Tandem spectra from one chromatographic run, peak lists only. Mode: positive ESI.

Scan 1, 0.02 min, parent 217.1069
#m/z,height
155.070,1.000
173.081,0.744
217.107,0.574
111.044,0.472
83.049,0.232
176.985,0.118
101.060,0.110
158.973,0.103
69.070,0.089
130.979,0.088

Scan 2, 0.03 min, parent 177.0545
#m/z,height
149.023,1.000
96.961,0.251
113.964,0.231
128.951,0.222
117.935,0.121
141.958,0.096
114.971,0.084
135.945,0.079
97.969,0.072
150.026,0.069

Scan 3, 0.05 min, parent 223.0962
#m/z,height
149.023,1.000
141.958,0.753
113.963,0.654
97.969,0.334
177.054,0.093
150.026,0.072
72.937,0.062
137.964,0.046
129.138,0.043
159.969,0.035

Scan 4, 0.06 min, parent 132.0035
#m/z,height
72.937,1.000
113.964,0.713
115.964,0.136
90.948,0.080
88.004,0.068
117.959,0.065
89.002,0.044
78.999,0.040
127.979,0.032
75.026,0.031

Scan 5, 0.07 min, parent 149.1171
#m/z,height
73.065,1.000
59.049,0.512
132.003,0.458
121.028,0.268
130.966,0.250
113.964,0.246
104.008,0.165
89.940,0.150
122.019,0.139
72.937,0.100

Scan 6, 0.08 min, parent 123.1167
#m/z,height
70.013,1.000
61.007,0.710
79.018,0.425
56.965,0.402
81.070,0.075
77.020,0.062
86.026,0.053
95.049,0.044
79.054,0.042
123.117,0.030

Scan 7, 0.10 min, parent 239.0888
#m/z,height
105.033,1.000
163.075,0.724
239.088,0.396
198.021,0.330
59.049,0.207
113.964,0.175
91.054,0.077
193.930,0.057
155.974,0.054
175.005,0.052

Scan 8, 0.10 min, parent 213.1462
#m/z,height
131.930,1.000
84.959,0.208
154.967,0.189
213.145,0.120
113.964,0.108
113.940,0.064
125.964,0.054
149.941,0.054
125.986,0.051
126.972,0.047

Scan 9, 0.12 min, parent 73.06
#m/z,height
64.153,1.000
68.494,0.956
68.846,0.859

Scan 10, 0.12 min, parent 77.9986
#m/z,height
63.998,1.000
61.011,0.340
56.965,0.075
62.990,0.036
67.630,0.031
67.650,0.030
65.212,0.029

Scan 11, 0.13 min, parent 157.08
#m/z,height
111.968,1.000
115.964,0.889
157.083,0.622
113.963,0.463
72.937,0.275
95.973,0.244
114.965,0.236
74.938,0.216
106.992,0.203
78.997,0.174

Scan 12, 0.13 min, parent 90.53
#m/z,height
56.965,1.000
72.937,0.634
72.081,0.124
65.039,0.113
70.012,0.098
61.007,0.094
70.980,0.031

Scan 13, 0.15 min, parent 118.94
#m/z,height
91.054,1.000
113.963,0.400
72.937,0.284
115.964,0.275
56.942,0.170
56.965,0.126
88.004,0.120
102.013,0.087
90.947,0.065
75.026,0.053

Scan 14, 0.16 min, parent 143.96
#m/z,height
84.960,1.000
103.956,0.543
104.009,0.213
122.019,0.194
121.966,0.191
61.007,0.061
62.929,0.059
97.101,0.055
102.013,0.049
70.013,0.047

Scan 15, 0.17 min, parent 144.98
#m/z,height
103.955,1.000
84.960,0.677
104.009,0.466
122.019,0.446
121.966,0.309
62.929,0.198
108.961,0.088
126.972,0.079
85.945,0.071
100.075,0.063

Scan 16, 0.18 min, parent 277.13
#m/z,height
157.049,1.000
115.039,0.279
235.869,0.251
129.018,0.234
189.021,0.120
253.880,0.092
213.923,0.073
195.911,0.067
173.869,0.053
207.031,0.053

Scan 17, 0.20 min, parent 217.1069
#m/z,height
155.070,1.000
173.081,0.787
217.107,0.625
111.044,0.529
83.049,0.211
158.974,0.168
176.984,0.156
132.995,0.141
130.979,0.138
101.060,0.115

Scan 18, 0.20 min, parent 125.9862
#m/z,height
84.960,1.000
81.070,0.377
67.935,0.315
85.945,0.215
108.961,0.193
79.054,0.192
72.937,0.165
84.937,0.135
89.940,0.135
113.964,0.132

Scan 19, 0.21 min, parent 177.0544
#m/z,height
149.023,1.000
113.964,0.478
96.961,0.298
128.951,0.272
141.959,0.238
97.969,0.148
117.935,0.122
114.972,0.095
72.937,0.083
135.945,0.081

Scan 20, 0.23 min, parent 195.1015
#m/z,height
113.964,1.000
72.937,0.141
163.075,0.131
113.940,0.116
109.959,0.074
154.966,0.069
126.972,0.068
108.961,0.062
83.930,0.052
85.945,0.050

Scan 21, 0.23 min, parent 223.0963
#m/z,height
141.958,1.000
149.023,0.987
113.964,0.805
97.969,0.426
72.937,0.089
177.054,0.085
150.026,0.051
137.964,0.048
159.969,0.044
127.979,0.043

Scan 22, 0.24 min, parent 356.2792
#m/z,height
161.096,1.000
249.185,0.908
177.091,0.378
176.119,0.358
118.078,0.205
162.099,0.068
250.189,0.057
159.081,0.055
160.124,0.037
133.101,0.035

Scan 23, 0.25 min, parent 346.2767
#m/z,height
75.026,1.000
286.219,0.623
304.230,0.231
117.073,0.140
93.036,0.090
242.230,0.056
230.211,0.048
287.221,0.040

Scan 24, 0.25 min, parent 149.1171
#m/z,height
73.065,1.000
130.966,0.527
59.049,0.502
132.003,0.474
113.964,0.443
89.940,0.372
121.028,0.337
131.930,0.328
72.937,0.244
104.009,0.199

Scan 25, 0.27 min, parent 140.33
#m/z,height
98.961,1.000
108.961,0.755
126.972,0.681
95.085,0.560
111.968,0.535
116.972,0.407
67.935,0.295
81.070,0.218
113.964,0.177
85.945,0.163

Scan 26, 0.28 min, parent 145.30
#m/z,height
103.955,1.000
104.009,0.350
122.019,0.328
121.966,0.282
62.929,0.146
100.076,0.139
126.972,0.107
85.945,0.100
100.112,0.094
108.961,0.091

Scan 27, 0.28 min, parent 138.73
#m/z,height
56.965,1.000
113.964,0.988
56.942,0.340
98.961,0.319
83.049,0.242
72.937,0.241
121.101,0.228
93.070,0.207
97.969,0.188
84.959,0.163

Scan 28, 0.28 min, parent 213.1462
#m/z,height
131.930,1.000
154.967,0.262
84.960,0.215
113.964,0.190
213.145,0.156
126.972,0.105
113.940,0.083
125.986,0.082
125.964,0.066
172.977,0.057

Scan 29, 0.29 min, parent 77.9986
#m/z,height
63.998,1.000
61.011,0.299
64.151,0.050
56.965,0.049
61.679,0.045
53.563,0.039

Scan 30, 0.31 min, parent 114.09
#m/z,height
114.091,1.000
72.937,0.729
96.081,0.047
69.070,0.042
79.054,0.023
97.064,0.021
92.070,0.018

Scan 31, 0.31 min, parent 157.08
#m/z,height
111.968,1.000
115.964,0.471
157.084,0.292
95.973,0.260
113.964,0.239
72.937,0.148
70.942,0.147
139.963,0.135
74.938,0.103
106.992,0.082

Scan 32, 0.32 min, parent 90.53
#m/z,height
72.937,1.000
56.965,0.980
70.013,0.123
72.081,0.112
65.039,0.103
61.007,0.090
70.980,0.037
79.018,0.032

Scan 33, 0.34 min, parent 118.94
#m/z,height
91.054,1.000
72.937,0.617
56.942,0.447
113.964,0.277
115.964,0.225
90.947,0.200
74.953,0.162
118.943,0.158
88.004,0.089
100.957,0.079

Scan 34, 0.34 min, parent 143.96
#m/z,height
84.960,1.000
103.955,0.612
121.966,0.185
122.019,0.164
104.009,0.137
70.013,0.111
61.007,0.090
126.972,0.070
62.929,0.069
85.945,0.062

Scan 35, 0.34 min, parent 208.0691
#m/z,height
84.960,1.000
125.986,0.220
73.065,0.118
59.049,0.110
160.989,0.048

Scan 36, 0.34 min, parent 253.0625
#m/z,height
212.037,1.000
113.964,0.487
189.021,0.204
230.048,0.130
197.117,0.089
168.011,0.077
144.995,0.074
111.985,0.072
120.057,0.054
92.083,0.054

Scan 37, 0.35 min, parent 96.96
#m/z,height
70.942,1.000
56.965,0.645
77.001,0.433
86.006,0.290
88.952,0.269
71.940,0.245
56.050,0.228
72.937,0.213
79.054,0.174
70.012,0.084

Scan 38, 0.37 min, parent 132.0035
#m/z,height
72.937,1.000
113.964,0.695
115.964,0.105
90.948,0.088
88.004,0.050
117.959,0.048
78.999,0.044
127.979,0.032
114.965,0.026
89.002,0.025

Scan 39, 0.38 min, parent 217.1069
#m/z,height
155.070,1.000
173.081,0.872
217.106,0.648
111.044,0.500
83.049,0.214
158.974,0.192
176.984,0.157
69.070,0.131
132.994,0.118
130.978,0.118

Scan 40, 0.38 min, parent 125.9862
#m/z,height
84.960,1.000
81.070,0.392
67.935,0.323
85.945,0.252
108.961,0.221
89.940,0.197
109.101,0.143
72.937,0.140
79.054,0.139
109.065,0.139

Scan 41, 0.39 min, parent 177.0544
#m/z,height
149.023,1.000
113.964,0.454
96.961,0.330
128.951,0.300
141.958,0.219
97.969,0.154
117.935,0.130
130.966,0.094
135.945,0.094
72.937,0.083

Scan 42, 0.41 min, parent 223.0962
#m/z,height
149.023,1.000
141.958,0.570
113.963,0.489
97.969,0.271
177.054,0.078
72.937,0.053
150.026,0.048
137.964,0.040
129.138,0.031
159.969,0.028

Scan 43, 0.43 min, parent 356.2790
#m/z,height
161.096,1.000
249.185,0.881
177.091,0.426
176.120,0.340
118.078,0.198
250.189,0.094
160.125,0.062
162.099,0.036
133.101,0.035
175.112,0.033

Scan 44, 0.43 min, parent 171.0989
#m/z,height
130.966,1.000
72.937,0.352
89.940,0.260
129.959,0.227
128.950,0.199
112.956,0.178
113.963,0.109
99.948,0.100
96.961,0.098
171.099,0.086

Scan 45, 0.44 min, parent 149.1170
#m/z,height
73.065,1.000
59.049,0.511
130.966,0.423
113.964,0.363
132.003,0.344
121.028,0.339
89.940,0.265
104.008,0.156
72.937,0.145
122.019,0.112

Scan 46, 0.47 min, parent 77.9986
#m/z,height
63.998,1.000
61.011,0.274
56.965,0.239
62.019,0.065
69.459,0.056
55.683,0.051
73.959,0.044

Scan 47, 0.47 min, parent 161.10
#m/z,height
113.964,1.000
84.960,0.303
97.969,0.231
114.965,0.183
72.937,0.161
133.065,0.141
56.942,0.111
141.959,0.097
99.969,0.079
127.979,0.064

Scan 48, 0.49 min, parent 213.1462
#m/z,height
131.930,1.000
154.967,0.483
84.960,0.425
113.964,0.368
213.145,0.248
126.972,0.207
131.951,0.164
125.964,0.148
125.986,0.130
85.945,0.076

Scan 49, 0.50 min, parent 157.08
#m/z,height
111.968,1.000
115.964,0.670
157.083,0.331
113.964,0.248
95.973,0.217
74.938,0.174
70.942,0.147
106.992,0.144
72.937,0.141
139.963,0.119

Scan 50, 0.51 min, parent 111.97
#m/z,height
88.004,1.000
89.002,0.840
70.942,0.567
70.013,0.551
78.999,0.518
56.965,0.505
79.996,0.451
61.007,0.393
71.940,0.230
67.054,0.214

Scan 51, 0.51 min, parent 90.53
#m/z,height
56.965,1.000
72.937,0.656
72.081,0.137
65.038,0.136
70.980,0.060
70.012,0.054
61.007,0.051
79.018,0.031

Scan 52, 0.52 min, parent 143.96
#m/z,height
84.960,1.000
103.955,0.359
121.966,0.111
122.019,0.104
104.009,0.097
62.929,0.062
85.945,0.057
61.007,0.056
126.972,0.052
108.961,0.046

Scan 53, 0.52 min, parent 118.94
#m/z,height
91.054,1.000
115.964,0.380
72.937,0.244
113.964,0.239
56.943,0.179
88.004,0.131
78.999,0.112
74.953,0.103
102.013,0.098
58.065,0.056

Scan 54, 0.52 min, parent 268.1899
#m/z,height
195.102,1.000
177.091,0.607
98.984,0.290
226.054,0.083
115.960,0.070
161.097,0.069
190.771,0.057

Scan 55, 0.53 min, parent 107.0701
#m/z,height
91.054,1.000
79.054,0.684
72.937,0.633
105.070,0.381
87.004,0.187
77.999,0.185
70.942,0.154
56.965,0.128
90.948,0.089
89.060,0.084

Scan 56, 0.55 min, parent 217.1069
#m/z,height
155.070,1.000
173.081,0.882
217.106,0.584
111.044,0.527
83.049,0.236
176.984,0.142
158.974,0.134
130.979,0.123
101.060,0.091
199.096,0.089

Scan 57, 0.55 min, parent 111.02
#m/z,height
88.004,1.000
72.937,0.910
77.999,0.839
78.999,0.839
87.004,0.685
70.013,0.628
61.007,0.575
56.965,0.573
89.002,0.318
70.942,0.313

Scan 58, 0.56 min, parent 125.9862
#m/z,height
84.960,1.000
81.070,0.374
67.935,0.326
85.945,0.277
89.940,0.191
84.938,0.173
108.961,0.171
109.101,0.109
79.054,0.091
109.065,0.056

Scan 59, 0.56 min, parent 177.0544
#m/z,height
149.023,1.000
113.963,0.466
96.961,0.378
128.950,0.355
141.958,0.217
117.935,0.189
97.969,0.142
135.945,0.140
114.971,0.098
55.935,0.086

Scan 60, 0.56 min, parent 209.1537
#m/z,height
84.960,1.000
59.049,0.409
113.963,0.112
125.986,0.082
144.995,0.070
177.055,0.056
100.968,0.052
57.070,0.049
149.060,0.048
113.001,0.048

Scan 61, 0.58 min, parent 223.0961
#m/z,height
149.023,1.000
141.958,0.540
113.963,0.442
97.969,0.222
177.054,0.091
150.027,0.047
137.964,0.045
72.937,0.039
127.979,0.029
159.969,0.026

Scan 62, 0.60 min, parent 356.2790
#m/z,height
161.096,1.000
249.185,0.778
177.091,0.365
176.119,0.315
118.077,0.183
159.080,0.067
175.111,0.059
250.189,0.055
160.124,0.027
249.159,0.027

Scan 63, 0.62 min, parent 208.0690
#m/z,height
84.960,1.000
73.065,0.274
125.986,0.260
59.049,0.235
160.990,0.078
116.963,0.040
57.070,0.038
74.068,0.034
113.963,0.030
144.958,0.030

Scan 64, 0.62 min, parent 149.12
#m/z,height
73.065,1.000
59.049,0.539
130.966,0.407
132.003,0.335
121.028,0.314
89.940,0.249
113.964,0.244
72.937,0.141
104.008,0.124
105.033,0.099

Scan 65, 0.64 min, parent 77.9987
#m/z,height
63.998,1.000
61.011,0.406
56.965,0.340
51.576,0.063
62.573,0.054

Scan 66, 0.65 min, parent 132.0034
#m/z,height
72.937,1.000
113.964,0.710
115.964,0.191
88.004,0.096
117.959,0.090
90.948,0.087
78.999,0.076
89.002,0.058
79.997,0.049
127.979,0.038

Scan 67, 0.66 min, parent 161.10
#m/z,height
113.964,1.000
84.960,0.332
97.969,0.228
114.965,0.202
72.937,0.187
133.065,0.162
99.969,0.115
141.959,0.101
56.942,0.101
117.980,0.087

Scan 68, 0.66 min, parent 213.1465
#m/z,height
131.930,1.000
154.966,0.742
84.960,0.696
113.964,0.365
213.147,0.337
113.940,0.275
126.972,0.243
125.986,0.124
108.961,0.114
131.950,0.110

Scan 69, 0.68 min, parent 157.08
#m/z,height
111.968,1.000
115.964,0.969
157.083,0.607
95.973,0.268
113.964,0.252
74.938,0.228
106.992,0.195
72.937,0.183
78.997,0.179
70.942,0.151

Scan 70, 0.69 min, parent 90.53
#m/z,height
56.965,1.000
72.937,0.709
65.039,0.144
61.008,0.142
72.081,0.127
70.013,0.123
70.980,0.044

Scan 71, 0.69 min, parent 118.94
#m/z,height
91.054,1.000
115.964,0.304
72.937,0.236
56.942,0.216
88.004,0.171
90.948,0.132
113.964,0.121
75.026,0.095
102.013,0.088
74.953,0.055

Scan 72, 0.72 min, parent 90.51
#m/z,height
56.965,1.000
72.937,0.809
72.081,0.148
61.007,0.127
65.039,0.126
70.012,0.096
70.980,0.041
72.045,0.028

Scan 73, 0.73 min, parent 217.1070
#m/z,height
155.070,1.000
173.081,0.820
217.106,0.624
111.044,0.523
83.049,0.217
101.059,0.131
69.070,0.110
176.984,0.101
130.979,0.089
158.974,0.084

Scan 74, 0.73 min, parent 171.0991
#m/z,height
130.966,1.000
89.940,0.258
72.937,0.254
128.951,0.213
112.956,0.203
129.959,0.143
171.100,0.097
96.961,0.093
99.948,0.078
113.963,0.076

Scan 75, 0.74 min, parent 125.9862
#m/z,height
84.960,1.000
81.070,0.448
67.935,0.435
108.961,0.294
85.945,0.248
79.054,0.189
84.937,0.185
109.101,0.179
89.940,0.090
109.028,0.088

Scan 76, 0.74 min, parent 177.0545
#m/z,height
149.023,1.000
96.961,0.360
128.951,0.346
113.963,0.333
117.935,0.167
141.958,0.152
135.945,0.116
114.971,0.106
97.969,0.103
55.935,0.090

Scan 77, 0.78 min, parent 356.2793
#m/z,height
161.096,1.000
249.185,0.922
177.091,0.416
176.119,0.319
118.077,0.188
250.189,0.083
175.112,0.064
162.099,0.033
178.095,0.026
133.101,0.025

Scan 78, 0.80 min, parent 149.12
#m/z,height
73.065,1.000
59.049,0.522
130.966,0.392
132.003,0.383
121.028,0.380
89.940,0.244
113.963,0.176
104.008,0.168
72.937,0.126
122.019,0.124

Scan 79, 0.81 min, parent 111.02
#m/z,height
88.004,1.000
61.007,0.862
70.013,0.847
78.999,0.801
72.937,0.773
56.965,0.758
77.999,0.754
87.004,0.601
89.002,0.308
79.018,0.294

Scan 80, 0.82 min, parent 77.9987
#m/z,height
63.998,1.000
56.965,0.469
61.011,0.305
69.032,0.074
72.471,0.068
62.491,0.055
50.576,0.052
51.678,0.048

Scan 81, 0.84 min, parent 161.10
#m/z,height
113.964,1.000
84.960,0.516
97.969,0.245
133.065,0.194
114.965,0.175
72.937,0.154
99.969,0.115
56.942,0.095
98.961,0.085
118.032,0.085

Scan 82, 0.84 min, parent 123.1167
#m/z,height
70.013,1.000
61.007,0.692
79.018,0.469
56.965,0.448
81.070,0.124
79.054,0.105
95.049,0.100
123.117,0.068
77.020,0.067
86.026,0.063

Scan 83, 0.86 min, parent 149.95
#m/z,height
110.009,1.000
73.065,0.783
132.003,0.619
82.014,0.435
59.049,0.420
113.963,0.326
130.966,0.288
121.028,0.280
104.008,0.262
128.019,0.240

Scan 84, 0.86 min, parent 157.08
#m/z,height
115.964,1.000
111.968,0.980
56.965,0.773
157.083,0.508
78.997,0.243
95.973,0.232
74.937,0.231
106.992,0.201
113.963,0.200
97.991,0.153

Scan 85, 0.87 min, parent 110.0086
#m/z,height
70.012,1.000
61.007,0.897
56.965,0.771
77.999,0.544
72.937,0.539
87.004,0.360
79.018,0.311
88.004,0.204
68.993,0.198
78.999,0.165

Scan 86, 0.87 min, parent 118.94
#m/z,height
91.054,1.000
82.014,0.751
56.965,0.534
70.013,0.408
61.007,0.351
72.937,0.289
115.964,0.284
56.942,0.228
79.017,0.225
102.013,0.222

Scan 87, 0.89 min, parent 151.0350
#m/z,height
110.009,1.000
82.014,0.488
128.019,0.261
73.065,0.247
68.982,0.196
89.060,0.152
111.009,0.124
100.024,0.106
86.993,0.102
135.101,0.099

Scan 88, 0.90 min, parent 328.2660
#m/z,height
246.862,1.000
98.984,0.572
218.867,0.552
75.026,0.383
264.872,0.334
208.882,0.329
236.878,0.265
190.872,0.264
245.866,0.110
263.876,0.092

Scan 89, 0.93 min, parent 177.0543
#m/z,height
149.023,1.000
113.963,0.527
96.961,0.354
128.950,0.349
141.958,0.234
97.969,0.162
117.935,0.160
135.945,0.118
114.971,0.107
55.935,0.091

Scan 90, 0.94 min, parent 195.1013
#m/z,height
109.959,1.000
153.948,0.421
84.960,0.180
113.964,0.179
163.075,0.147
71.952,0.114
108.961,0.106
131.001,0.100
113.940,0.097
177.091,0.067

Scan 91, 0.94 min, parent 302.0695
#m/z,height
84.960,1.000
198.890,0.822
214.917,0.308
219.897,0.306
218.910,0.306
242.879,0.252
216.900,0.183
220.935,0.157
190.916,0.113
186.923,0.109

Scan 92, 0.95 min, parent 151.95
#m/z,height
110.009,1.000
82.014,0.591
68.982,0.311
111.009,0.286
128.019,0.185
112.006,0.166
73.065,0.153
83.014,0.114
89.059,0.108
84.011,0.093

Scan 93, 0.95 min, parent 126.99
#m/z,height
84.960,1.000
82.014,0.234
110.009,0.189
68.982,0.153
56.965,0.080
86.993,0.051
96.033,0.037
105.038,0.033
91.023,0.033
100.991,0.030

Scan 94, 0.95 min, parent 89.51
#m/z,height
56.965,1.000
70.013,0.114
61.007,0.104
70.980,0.045
60.958,0.043
79.018,0.042
72.081,0.021

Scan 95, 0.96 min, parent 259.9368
#m/z,height
173.048,1.000
219.054,0.826
191.059,0.643
84.960,0.506
200.937,0.345
218.948,0.280
199.941,0.233
129.022,0.207
147.032,0.198
217.952,0.179

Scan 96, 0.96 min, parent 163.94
#m/z,height
84.960,1.000
82.014,0.451
118.943,0.210
85.963,0.190
86.956,0.184
146.996,0.160
100.991,0.137
100.024,0.129
74.953,0.117
86.964,0.117

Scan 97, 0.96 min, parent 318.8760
#m/z,height
214.917,1.000
84.960,0.583
301.058,0.500
186.923,0.282
188.918,0.280
235.063,0.213
196.891,0.132
232.929,0.115
279.054,0.115
242.880,0.111

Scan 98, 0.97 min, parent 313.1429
#m/z,height
230.890,1.000
202.895,0.727
91.054,0.651
174.900,0.610
149.023,0.329
84.960,0.253
248.900,0.238
220.905,0.134
192.911,0.065
229.894,0.057

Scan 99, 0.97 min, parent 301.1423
#m/z,height
84.960,1.000
198.889,0.820
218.910,0.457
214.918,0.279
216.900,0.249
242.879,0.249
196.891,0.246
219.897,0.184
190.915,0.156
197.891,0.141

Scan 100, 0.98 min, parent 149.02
#m/z,height
84.960,1.000
149.023,0.317
132.003,0.200
88.952,0.180
105.963,0.147
96.033,0.136
73.065,0.117
105.039,0.103
59.049,0.070
104.009,0.067

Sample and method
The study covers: Bacteria, Fungi
MS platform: Q Exactive Plus
Extract: ethanol swab extract
Material: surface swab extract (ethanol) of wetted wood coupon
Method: reverse phase LC-MS/MS, Q Exactive Plus
Title: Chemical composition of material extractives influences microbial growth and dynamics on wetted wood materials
